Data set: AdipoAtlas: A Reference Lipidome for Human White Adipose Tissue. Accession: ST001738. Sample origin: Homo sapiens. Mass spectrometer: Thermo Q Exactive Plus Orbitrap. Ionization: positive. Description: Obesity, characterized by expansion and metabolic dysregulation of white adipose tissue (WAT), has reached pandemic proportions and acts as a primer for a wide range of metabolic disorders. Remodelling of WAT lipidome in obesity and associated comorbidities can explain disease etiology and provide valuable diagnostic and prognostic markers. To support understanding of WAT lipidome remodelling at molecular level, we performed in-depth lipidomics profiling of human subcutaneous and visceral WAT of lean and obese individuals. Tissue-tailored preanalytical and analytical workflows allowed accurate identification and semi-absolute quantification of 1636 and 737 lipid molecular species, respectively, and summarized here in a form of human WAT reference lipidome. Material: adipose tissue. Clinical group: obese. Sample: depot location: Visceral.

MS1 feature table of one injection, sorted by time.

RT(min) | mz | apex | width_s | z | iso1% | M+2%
23.99 | 955.772 | 6.5e5 | 8 | 1 | 74 | 25
24.00 | 159.011 | 3.1e6 | 9 | - | - | -
24.00 | 929.756 | 2.4e6 | 7 | 1 | 71 | 24
24.00 | 114.092 | 1.5e6 | 3 | - | - | -
24.01 | 215.089 | 2.2e6 | 38 | - | - | -
24.01 | 118.065 | 1.6e6 | 3 | - | - | -
24.02 | 212.074 | 2.4e6 | 2 | - | - | -
24.03 | 102.092 | 2.7e6 | 7 | - | - | -
24.03 | 950.816 | 1.5e6 | 12 | 1 | 84 | -
24.04 | 215.095 | 7.4e5 | 3 | - | - | -
24.07 | 149.023 | 2.4e6 | 5 | - | - | -
24.07 | 212.074 | 2.3e6 | 13 | - | - | -
24.07 | 855.731 | 1.8e6 | 9 | - | - | -
24.07 | 114.092 | 1.6e6 | 4 | - | - | -
24.07 | 103.112 | 6.1e5 | 110 | - | - | -
24.09 | 869.699 | 1.8e6 | 9 | - | - | -
24.09 | 100.199 | 1.1e6 | 2 | - | - | -
24.09 | 921.710 | 5.3e5 | 9 | 1 | 60 | -
24.13 | 100.087 | 3.5e6 | 6 | - | - | -
24.13 | 100.087 | 1.3e6 | 7 | - | - | -
24.13 | 905.756 | 5.5e6 | 18 | 1 | 66 | -
24.13 | 828.712 | 2.4e6 | 10 | 1 | 26 | -
24.13 | 100.199 | 2.2e6 | 2 | - | - | -
24.13 | 870.702 | 1.0e6 | 10 | - | - | -
24.13 | 874.829 | 9.5e5 | 7 | 1 | 24 | -
24.13 | 575.503 | 8.8e5 | 10 | 1 | 39 | -
24.13 | 928.829 | 8.3e5 | 17 | 1 | 70 | -
24.13 | 843.683 | 6.5e5 | 9 | 1 | 53 | -
24.15 | 159.011 | 2.8e6 | 6 | - | - | -
24.15 | 825.763 | 2.3e6 | 9 | 1 | 20 | -
24.15 | 100.199 | 2.2e6 | 7 | - | - | -
24.15 | 549.487 | 1.3e6 | 9 | 1 | 36 | -
24.15 | 100.311 | 6.3e5 | 11 | - | - | -
24.20 | 102.092 | 4.4e6 | 4 | - | - | -
24.20 | 827.709 | 3.6e6 | 12 | - | - | -
24.20 | 100.088 | 3.5e6 | 6 | - | - | -
24.20 | 896.718 | 1.4e6 | 23 | - | - | -
24.20 | 907.762 | 1.1e6 | 18 | 1 | 26 | -
24.20 | 921.731 | 9.1e5 | 22 | - | - | -
24.20 | 523.472 | 8.1e5 | 6 | 1 | 42 | -
24.20 | 100.198 | 8.0e5 | 9 | - | - | -
24.20 | 947.727 | 7.7e5 | 8 | 1 | 67 | -
24.20 | 577.519 | 6.3e5 | 9 | 1 | 37 | -
24.20 | 218.694 | 5.3e5 | 10 | - | - | -
24.22 | 214.095 | 1.9e6 | 17 | - | - | -
24.25 | 895.714 | 2.5e6 | 15 | - | - | -
24.25 | 881.747 | 2.2e6 | 17 | - | - | -
24.25 | 904.818 | 5.1e5 | 13 | - | - | -
24.26 | 926.816 | 3.2e6 | 20 | 1 | 73 | -
24.26 | 872.770 | 8.4e5 | 2 | - | - | -
24.26 | 846.754 | 7.6e5 | 2 | 1 | 58 | -
24.26 | 820.739 | 5.7e5 | 3 | 1 | 75 | -
24.26 | 801.694 | 5.9e5 | 11 | 1 | 58 | -
24.27 | 141.000 | 5.8e6 | 6 | - | - | -
24.28 | 160.023 | 9.4e5 | 3 | - | - | -
24.31 | 189.097 | 7.4e5 | 230 | - | - | -
24.32 | 158.964 | 6.2e5 | 6 | - | - | -
24.33 | 214.084 | 2.2e6 | 7 | - | - | -
24.33 | 142.004 | 5.0e5 | 227 | - | - | -
24.33 | 214.095 | 1.7e6 | 11 | - | - | -
24.34 | 922.734 | 5.0e5 | 23 | - | - | -
24.35 | 888.801 | 4.1e6 | 13 | 1 | 60 | 19
24.36 | 223.096 | 1.5e6 | 15 | - | - | -
24.37 | 149.023 | 2.8e6 | 24 | - | - | -
24.37 | 118.065 | 1.7e6 | 35 | - | - | -
24.37 | 114.092 | 1.6e6 | 18 | - | - | -
24.39 | 212.074 | 2.4e6 | 9 | - | - | -
24.39 | 141.000 | 5.7e6 | 3 | - | - | -
24.39 | 214.095 | 1.8e6 | 4 | - | - | -
24.39 | 159.030 | 1.3e6 | 13 | - | - | -
24.41 | 893.756 | 1.5e6 | 13 | 1 | 62 | 22
24.42 | 836.770 | 4.6e6 | 16 | 1 | 57 | 18
24.42 | 867.741 | 3.6e6 | 9 | 1 | 58 | 17
24.42 | 102.092 | 3.1e6 | 19 | - | - | -
24.42 | 121.122 | 2.0e6 | 63 | - | - | -
24.42 | 931.772 | 1.3e6 | 10 | - | - | -
24.42 | 952.832 | 9.8e5 | 11 | 1 | 72 | 27
24.42 | 883.715 | 9.0e5 | 9 | - | - | -
24.42 | 914.816 | 5.1e5 | 8 | 1 | 65 | -
24.42 | 909.730 | 5.0e5 | 11 | - | - | -
24.45 | 214.084 | 2.4e6 | 11 | - | - | -
24.45 | 160.023 | 8.5e5 | 5 | - | - | -
24.47 | 884.718 | 5.3e5 | 11 | 1 | 39 | -
24.48 | 177.055 | 3.2e6 | 16 | - | - | -
24.48 | 146.980 | 1.6e6 | 29 | - | - | -
24.49 | 841.725 | 2.2e6 | 9 | 1 | 57 | 20
24.49 | 158.964 | 9.4e5 | 11 | - | - | -
24.49 | 932.775 | 8.2e5 | 12 | - | - | -
24.49 | 857.699 | 6.3e5 | 8 | 1 | 52 | 18
24.50 | 121.123 | 2.0e6 | 5 | - | - | -
24.50 | 430.914 | 8.3e5 | 22 | - | - | -
24.50 | 288.922 | 7.2e5 | 21 | - | - | -
24.50 | 498.901 | 5.2e5 | 20 | - | - | -
24.51 | 226.951 | 4.1e6 | 20 | 1 | 4 | -
24.52 | 236.071 | 2.5e6 | 15 | - | - | -
24.52 | 159.030 | 1.4e6 | 18 | - | - | -
24.52 | 160.023 | 9.6e5 | 5 | - | - | -
24.52 | 216.923 | 9.2e5 | 19 | - | - | -
24.53 | 810.754 | 8.4e5 | 20 | 1 | 60 | -
24.53 | 220.935 | 5.6e5 | 20 | - | - | -
24.55 | 144.982 | 3.5e6 | 44 | - | - | -
24.55 | 149.023 | 2.9e6 | 10 | - | - | -
24.55 | 362.926 | 8.7e5 | 19 | - | - | -
24.55 | 145.017 | 7.2e5 | 39 | - | - | -
24.56 | 214.085 | 2.1e6 | 6 | - | - | -
24.56 | 199.189 | 1.8e6 | 95 | - | - | -
24.56 | 214.095 | 1.6e6 | 14 | - | - | -
24.57 | 159.011 | 3.3e6 | 36 | - | - | -
24.57 | 212.074 | 2.4e6 | 8 | - | - | -
24.58 | 925.752 | 5.2e5 | 8 | - | - | -
24.58 | 100.311 | 5.5e5 | 3 | - | - | -
24.59 | 214.084 | 2.1e6 | 14 | - | - | -
24.60 | 923.746 | 2.4e6 | 8 | 1 | 55 | -
24.60 | 910.781 | 2.2e6 | 9 | 1 | 49 | 13
24.60 | 100.423 | 1.4e6 | 3 | - | - | -
24.60 | 926.756 | 5.1e5 | 7 | 1 | 46 | -
24.60 | 100.422 | 5.0e5 | 3 | - | - | -
24.61 | 212.074 | 2.5e6 | 4 | - | - | -
24.63 | 931.851 | 1.0e6 | 9 | - | - | -
24.63 | 214.099 | 5.0e5 | 3 | - | - | -
24.64 | 100.422 | 7.3e5 | 3 | - | - | -
24.64 | 214.095 | 2.1e6 | 16 | - | - | -
24.64 | 217.089 | 1.5e6 | 8 | - | - | -
24.64 | 160.023 | 9.8e5 | 5 | - | - | -
24.65 | 114.092 | 1.3e6 | 6 | - | - | -
24.66 | 100.312 | 4.2e6 | 9 | 3 | 22 | -
24.66 | 100.423 | 2.6e6 | 6 | 3 | 17 | -
24.66 | 100.311 | 1.8e6 | 7 | 3 | 18 | -
24.66 | 930.847 | 1.6e6 | 11 | - | - | -
24.66 | 100.535 | 8.0e5 | 11 | - | - | -
24.66 | 604.537 | 5.6e5 | 10 | - | - | -
24.69 | 908.836 | 7.4e5 | 7 | - | - | -
24.71 | 928.832 | 3.4e6 | 11 | 1 | 63 | -
24.71 | 118.065 | 1.7e6 | 7 | - | - | -
24.71 | 898.733 | 1.7e6 | 16 | - | - | -
24.71 | 603.534 | 1.2e6 | 9 | - | - | -
24.71 | 219.198 | 5.1e5 | 11 | 2 | 22 | -
24.71 | 949.743 | 8.9e5 | 13 | 1 | 62 | -
24.73 | 149.023 | 2.2e6 | 5 | - | - | -
24.73 | 102.092 | 1.7e6 | 2 | - | - | -
24.74 | 876.756 | 1.1e6 | 10 | 1 | 50 | -
24.74 | 578.522 | 8.6e5 | 12 | - | - | -
24.77 | 897.730 | 2.5e6 | 20 | - | - | -
24.77 | 577.519 | 1.9e6 | 11 | - | - | -
24.77 | 876.846 | 1.1e6 | 5 | - | - | -
24.77 | 884.766 | 5.2e5 | 17 | - | - | -
24.77 | 899.737 | 5.2e5 | 18 | - | - | -
24.78 | 214.085 | 2.0e6 | 12 | - | - | -
24.79 | 214.085 | 1.8e6 | 2 | - | - | -
24.81 | 853.795 | 2.3e6 | 11 | 1 | 19 | -
24.82 | 149.023 | 2.3e6 | 3 | - | - | -
24.83 | 159.030 | 1.5e6 | 3 | - | - | -
24.83 | 114.092 | 1.4e6 | 2 | - | - | -
24.86 | 177.055 | 3.0e6 | 11 | - | - | -
24.86 | 149.023 | 2.5e6 | 3 | - | - | -
24.86 | 214.095 | 1.8e6 | 12 | - | - | -
24.87 | 855.740 | 5.6e6 | 12 | 1 | 63 | 20
24.87 | 827.779 | 1.8e6 | 10 | 1 | 50 | 15
24.87 | 146.980 | 1.6e6 | 12 | 1 | 5 | -
24.87 | 871.714 | 1.1e6 | 12 | 1 | 53 | 24
24.87 | 551.503 | 6.9e5 | 17 | - | - | -
24.89 | 215.089 | 2.3e6 | 24 | - | - | -
24.90 | 829.725 | 1.4e6 | 9 | - | - | -
24.93 | 830.728 | 7.4e5 | 9 | 1 | 33 | 45
24.94 | 118.065 | 1.6e6 | 3 | - | - | -
24.95 | 214.084 | 2.1e6 | 12 | - | - | -
24.96 | 118.065 | 1.7e6 | 10 | - | - | -
24.97 | 214.085 | 2.3e6 | 9 | - | - | -
24.99 | 125.986 | 8.0e5 | 56 | - | - | -
25.02 | 114.092 | 1.8e6 | 17 | - | - | -
25.03 | 214.095 | 1.5e6 | 9 | - | - | -
25.03 | 215.087 | 1.0e6 | 17 | - | - | -
25.04 | 1352.872 | 5.4e5 | 21 | - | - | -
25.06 | 149.023 | 3.1e6 | 15 | - | - | -
25.06 | 214.084 | 2.1e6 | 4 | - | - | -
25.06 | 159.030 | 1.3e6 | 7 | - | - | -
25.06 | 103.956 | 6.4e5 | 45 | - | - | -
25.07 | 212.074 | 2.6e6 | 31 | - | - | -
25.08 | 890.816 | 2.5e6 | 19 | 1 | 64 | 23
25.08 | 199.189 | 1.7e6 | 13 | 1 | 8 | -
25.08 | 864.801 | 1.5e6 | 22 | 1 | 64 | 19
25.08 | 158.964 | 1.1e6 | 17 | - | - | -
25.08 | 911.746 | 6.5e5 | 10 | 1 | 69 | 25
25.08 | 916.832 | 5.7e5 | 14 | - | - | -
25.09 | 102.092 | 2.5e6 | 22 | - | - | -
25.09 | 146.980 | 2.0e6 | 12 | - | - | -
25.09 | 895.772 | 1.8e6 | 11 | 1 | 58 | 19
25.09 | 869.756 | 1.1e6 | 14 | 1 | 58 | -
25.09 | 294.939 | 5.4e5 | 157 | - | - | -
25.10 | 144.982 | 3.8e6 | 15 | - | - | -
25.11 | 214.084 | 2.2e6 | 4 | - | - | -
25.12 | 215.089 | 1.9e6 | 17 | - | - | -
25.12 | 159.030 | 1.4e6 | 5 | - | - | -
25.12 | 160.023 | 9.6e5 | 14 | - | - | -
25.14 | 159.011 | 3.2e6 | 37 | - | - | -
25.14 | 118.065 | 1.7e6 | 2 | - | - | -
25.14 | 101.079 | 6.0e5 | 19 | - | - | -
25.15 | 214.084 | 2.9e6 | 20 | - | - | -
25.15 | 199.189 | 1.6e6 | 2 | 1 | 8 | -
25.17 | 149.023 | 2.9e6 | 5 | - | - | -
25.17 | 214.095 | 1.8e6 | 6 | - | - | -
25.17 | 118.065 | 1.7e6 | 10 | - | - | -
25.19 | 252.045 | 6.6e5 | 25 | 1 | 17 | -
25.20 | 226.951 | 4.8e6 | 31 | - | - | -
25.22 | 102.092 | 3.1e6 | 6 | - | - | -
25.22 | 146.980 | 1.8e6 | 5 | - | - | -
25.22 | 149.023 | 2.8e6 | 2 | - | - | -
25.22 | 114.092 | 1.7e6 | 16 | - | - | -
25.24 | 121.123 | 2.0e6 | 45 | - | - | -
25.24 | 199.189 | 1.8e6 | 18 | - | - | -
25.26 | 591.496 | 6.5e5 | 23 | - | - | -
25.27 | 937.810 | 5.4e5 | 10 | - | - | -
25.27 | 952.780 | 5.1e5 | 11 | - | - | -
25.28 | 149.023 | 2.8e6 | 6 | - | - | -
25.29 | 146.980 | 1.8e6 | 4 | - | - | -
25.29 | 936.806 | 1.5e6 | 11 | - | - | -
25.29 | 951.777 | 8.6e5 | 10 | - | - | -
25.32 | 214.085 | 2.4e6 | 19 | - | - | -
25.32 | 101.079 | 6.3e5 | 11 | - | - | -
25.34 | 930.848 | 3.1e6 | 12 | 1 | 65 | 23
25.34 | 935.803 | 2.3e6 | 12 | - | - | -
25.34 | 118.065 | 1.7e6 | 7 | - | - | -
25.38 | 149.023 | 3.0e6 | 8 | - | - | -
25.39 | 214.095 | 1.9e6 | 19 | - | - | -
25.41 | 160.023 | 1.0e6 | 13 | - | - | -
25.43 | 226.951 | 4.1e6 | 6 | - | - | -
25.43 | 925.761 | 2.3e6 | 15 | 1 | 72 | 23
25.44 | 100.536 | 7.9e5 | 12 | - | - | -
25.46 | 215.089 | 2.2e6 | 27 | - | - | -
25.47 | 102.092 | 2.2e6 | 8 | - | - | -
25.47 | 121.123 | 1.6e6 | 16 | - | - | -
25.50 | 226.951 | 4.2e6 | 3 | - | - | -
25.50 | 214.084 | 2.4e6 | 6 | - | - | -
25.51 | 149.023 | 2.7e6 | 4 | - | - | -
25.52 | 884.775 | 3.3e6 | 13 | - | - | -
25.52 | 899.746 | 1.9e6 | 13 | - | - | -
25.53 | 214.085 | 2.1e6 | 5 | - | - | -
25.55 | 883.772 | 5.4e6 | 13 | - | - | -
25.55 | 885.778 | 1.0e6 | 13 | 1 | 23 | -
25.56 | 146.980 | 1.9e6 | 16 | - | - | -
25.57 | 214.085 | 1.8e6 | 5 | - | - | -
25.58 | 214.084 | 2.0e6 | 9 | - | - | -
25.58 | 223.096 | 1.7e6 | 86 | - | - | -
25.58 | 158.964 | 1.1e6 | 5 | - | - | -
25.58 | 160.023 | 9.8e5 | 9 | - | - | -
25.59 | 214.095 | 1.6e6 | 6 | - | - | -
25.59 | 145.017 | 7.5e5 | 47 | - | - | -
25.59 | 119.086 | 5.6e5 | 69 | - | - | -
25.60 | 853.804 | 1.1e6 | 11 | 1 | 37 | 8
25.60 | 900.749 | 9.5e5 | 14 | - | - | -
25.60 | 858.760 | 7.3e5 | 9 | - | - | -
25.62 | 149.023 | 3.0e6 | 12 | - | - | -
25.62 | 114.092 | 1.7e6 | 19 | - | - | -
25.62 | 125.986 | 8.0e5 | 39 | - | - | -
25.63 | 852.801 | 1.8e6 | 11 | - | - | -
25.63 | 158.154 | 9.4e5 | 38 | - | - | -
25.64 | 121.123 | 1.9e6 | 6 | - | - | -
25.64 | 857.756 | 1.2e6 | 11 | - | - | -
25.65 | 146.980 | 1.9e6 | 6 | - | - | -
25.69 | 189.097 | 8.1e5 | 85 | - | - | -
25.71 | 214.095 | 1.6e6 | 9 | - | - | -
25.71 | 159.030 | 1.3e6 | 4 | - | - | -
25.72 | 214.084 | 2.5e6 | 15 | - | - | -
25.73 | 102.092 | 2.8e6 | 2 | - | - | -
25.75 | 158.154 | 9.3e5 | 21 | - | - | -
25.77 | 121.123 | 1.8e6 | 16 | - | - | -
25.77 | 125.986 | 7.6e5 | 9 | - | - | -
25.77 | 218.084 | 7.1e5 | 396 | - | - | -
25.79 | 102.092 | 3.8e6 | 5 | - | - | -
25.79 | 199.189 | 1.7e6 | 6 | 1 | 10 | -
25.79 | 149.023 | 3.0e6 | 6 | - | - | -
25.79 | 159.030 | 1.2e6 | 3 | - | - | -
25.82 | 144.982 | 4.3e6 | 57 | - | - | -
25.82 | 158.964 | 1.2e6 | 16 | - | - | -
25.83 | 118.065 | 1.6e6 | 7 | - | - | -
25.84 | 146.980 | 1.9e6 | 10 | - | - | -
25.86 | 214.095 | 1.6e6 | 6 | - | - | -
25.86 | 159.030 | 1.3e6 | 16 | - | - | -
25.87 | 149.023 | 3.0e6 | 8 | - | - | -
25.88 | 125.986 | 7.5e5 | 2 | - | - | -
25.89 | 146.980 | 1.6e6 | 2 | - | - | -
25.89 | 145.017 | 8.4e5 | 21 | - | - | -
25.90 | 159.011 | 3.2e6 | 73 | - | - | -
25.91 | 226.951 | 4.9e6 | 24 | - | - | -
25.91 | 214.095 | 1.9e6 | 16 | 1 | 8 | -
25.92 | 114.092 | 1.7e6 | 10 | - | - | -
25.94 | 141.000 | 5.8e6 | 6 | - | - | -
25.94 | 118.065 | 1.7e6 | 5 | - | - | -
25.94 | 199.189 | 1.7e6 | 7 | 1 | 8 | -
25.95 | 214.085 | 2.2e6 | 16 | - | - | -
25.95 | 158.964 | 1.2e6 | 3 | - | - | -
25.96 | 102.092 | 2.4e6 | 5 | - | - | -
25.97 | 121.123 | 1.8e6 | 3 | - | - | -
25.99 | 102.092 | 4.4e6 | 5 | 1 | 7 | -
25.99 | 876.801 | 8.9e5 | 3 | - | - | -
26.01 | 149.023 | 3.0e6 | 3 | - | - | -
26.02 | 160.023 | 1.0e6 | 35 | - | - | -
26.03 | 214.085 | 2.4e6 | 15 | - | - | -
26.04 | 146.980 | 2.0e6 | 11 | - | - | -
26.05 | 118.065 | 1.7e6 | 4 | - | - | -
26.06 | 214.085 | 2.1e6 | 18 | - | - | -
26.06 | 158.964 | 1.2e6 | 7 | - | - | -
26.08 | 121.123 | 1.9e6 | 32 | - | - | -
26.09 | 118.065 | 1.6e6 | 4 | - | - | -
26.11 | 146.980 | 2.0e6 | 3 | - | - | -
26.11 | 125.986 | 9.0e5 | 28 | - | - | -
26.13 | 226.951 | 5.1e6 | 70 | - | - | -
26.14 | 102.092 | 3.7e6 | 8 | - | - | -
26.14 | 149.023 | 3.0e6 | 9 | - | - | -
26.14 | 214.095 | 1.5e6 | 3 | - | - | -
26.15 | 114.092 | 1.7e6 | 6 | - | - | -
26.16 | 146.980 | 2.0e6 | 4 | - | - | -
26.16 | 216.923 | 1.1e6 | 85 | - | - | -
26.17 | 118.065 | 1.6e6 | 5 | - | - | -
26.18 | 171.149 | 7.5e5 | 79 | - | - | -
26.18 | 932.863 | 6.6e5 | 16 | - | - | -
26.20 | 937.819 | 6.4e5 | 13 | - | - | -
26.21 | 118.065 | 1.7e6 | 5 | - | - | -
26.23 | 146.980 | 2.1e6 | 8 | - | - | -
26.23 | 103.956 | 7.3e5 | 51 | - | - | -
26.24 | 212.074 | 2.6e6 | 94 | - | - | -
26.28 | 158.964 | 1.1e6 | 6 | - | - | -
26.29 | 102.092 | 3.3e6 | 6 | - | - | -
26.30 | 141.000 | 5.6e6 | 2 | - | - | -
26.35 | 216.923 | 1.1e6 | 39 | - | - | -
26.36 | 114.092 | 1.7e6 | 12 | - | - | -
26.37 | 149.023 | 3.2e6 | 16 | - | - | -
26.37 | 146.980 | 2.1e6 | 3 | 1 | 8 | -
26.37 | 911.803 | 1.0e6 | 14 | - | - | -
26.39 | 912.806 | 7.2e5 | 14 | - | - | -
26.41 | 906.848 | 1.2e6 | 13 | 1 | 59 | -
26.41 | 158.964 | 1.1e6 | 9 | - | - | -
26.41 | 125.986 | 1.0e6 | 9 | - | - | -
26.42 | 144.982 | 4.8e6 | 22 | - | - | -
26.43 | 214.084 | 2.4e6 | 4 | - | - | -
26.43 | 146.980 | 2.2e6 | 5 | - | - | -
26.43 | 223.096 | 1.8e6 | 46 | - | - | -
26.44 | 199.189 | 1.7e6 | 23 | - | - | -
26.46 | 149.023 | 3.1e6 | 2 | - | - | -
26.46 | 214.084 | 2.1e6 | 8 | - | - | -
26.48 | 214.095 | 2.0e6 | 7 | - | - | -
26.49 | 146.980 | 2.3e6 | 4 | - | - | -
26.50 | 160.023 | 8.3e5 | 3 | - | - | -
26.53 | 177.055 | 3.5e6 | 103 | - | - | -
26.53 | 159.030 | 1.3e6 | 8 | - | - | -
26.53 | 160.023 | 8.4e5 | 2 | - | - | -
26.54 | 118.065 | 1.8e6 | 11 | - | - | -
26.54 | 114.092 | 1.7e6 | 12 | - | - | -
26.55 | 215.089 | 2.0e6 | 99 | - | - | -
26.57 | 171.149 | 7.6e5 | 120 | - | - | -
26.58 | 214.084 | 2.0e6 | 11 | - | - | -
26.58 | 160.023 | 9.5e5 | 3 | - | - | -
26.59 | 146.980 | 2.3e6 | 5 | - | - | -
26.60 | 158.964 | 1.1e6 | 13 | - | - | -
26.61 | 237.075 | 5.2e5 | 104 | - | - | -
26.62 | 146.980 | 2.1e6 | 6 | - | - | -
26.62 | 160.023 | 9.6e5 | 4 | - | - | -
26.64 | 214.084 | 2.0e6 | 10 | - | - | -
26.65 | 177.055 | 3.5e6 | 10 | - | - | -
26.66 | 159.030 | 1.3e6 | 2 | - | - | -
26.66 | 102.128 | 6.9e5 | 9 | - | - | -
26.68 | 141.000 | 5.7e6 | 3 | - | - | -
26.68 | 223.096 | 1.7e6 | 6 | - | - | -
26.68 | 160.023 | 9.3e5 | 9 | - | - | -
26.68 | 119.086 | 5.4e5 | 105 | - | - | -
26.69 | 102.092 | 3.4e6 | 8 | - | - | -
26.69 | 158.154 | 1.0e6 | 65 | - | - | -
26.75 | 121.123 | 1.9e6 | 9 | - | - | -
26.75 | 196.170 | 7.0e5 | 585 | - | - | -
26.79 | 146.980 | 2.3e6 | 9 | - | - | -
26.79 | 186.044 | 1.1e6 | 43 | 1 | 7 | -
26.79 | 164.013 | 1.1e6 | 76 | - | - | -
26.81 | 223.096 | 1.7e6 | 12 | - | - | -
26.82 | 284.295 | 6.2e5 | 157 | - | - | -
26.83 | 121.123 | 1.7e6 | 5 | - | - | -
26.85 | 149.023 | 3.1e6 | 63 | - | - | -
26.85 | 212.074 | 2.6e6 | 72 | - | - | -
26.85 | 214.085 | 2.1e6 | 9 | - | - | -
26.86 | 125.986 | 1.1e6 | 25 | - | - | -
26.88 | 146.980 | 2.2e6 | 5 | - | - | -
26.88 | 159.030 | 1.3e6 | 9 | - | - | -
26.89 | 177.055 | 3.4e6 | 14 | - | - | -
26.89 | 102.128 | 7.0e5 | 15 | 1 | 10 | -
26.90 | 236.072 | 4.0e6 | 116 | - | - | -
26.95 | 114.092 | 1.8e6 | 52 | - | - | -
26.96 | 121.123 | 1.6e6 | 4 | - | - | -
26.97 | 158.964 | 1.1e6 | 2 | - | - | -
27.00 | 214.085 | 2.2e6 | 19 | - | - | -
27.01 | 214.085 | 2.5e6 | 8 | - | - | -
27.01 | 158.964 | 1.1e6 | 8 | - | - | -
27.02 | 103.956 | 9.1e5 | 52 | - | - | -
27.03 | 214.095 | 1.6e6 | 10 | 1 | 11 | -
27.03 | 160.023 | 1.0e6 | 20 | 1 | 8 | -
27.04 | 121.123 | 1.9e6 | 2 | - | - | -
27.06 | 102.128 | 6.9e5 | 8 | - | - | -
27.07 | 223.096 | 1.8e6 | 7 | - | - | -
27.07 | 159.030 | 1.2e6 | 7 | - | - | -
27.11 | 223.096 | 1.6e6 | 3 | - | - | -
27.11 | 125.986 | 1.1e6 | 17 | - | - | -
27.12 | 177.055 | 3.3e6 | 4 | - | - | -
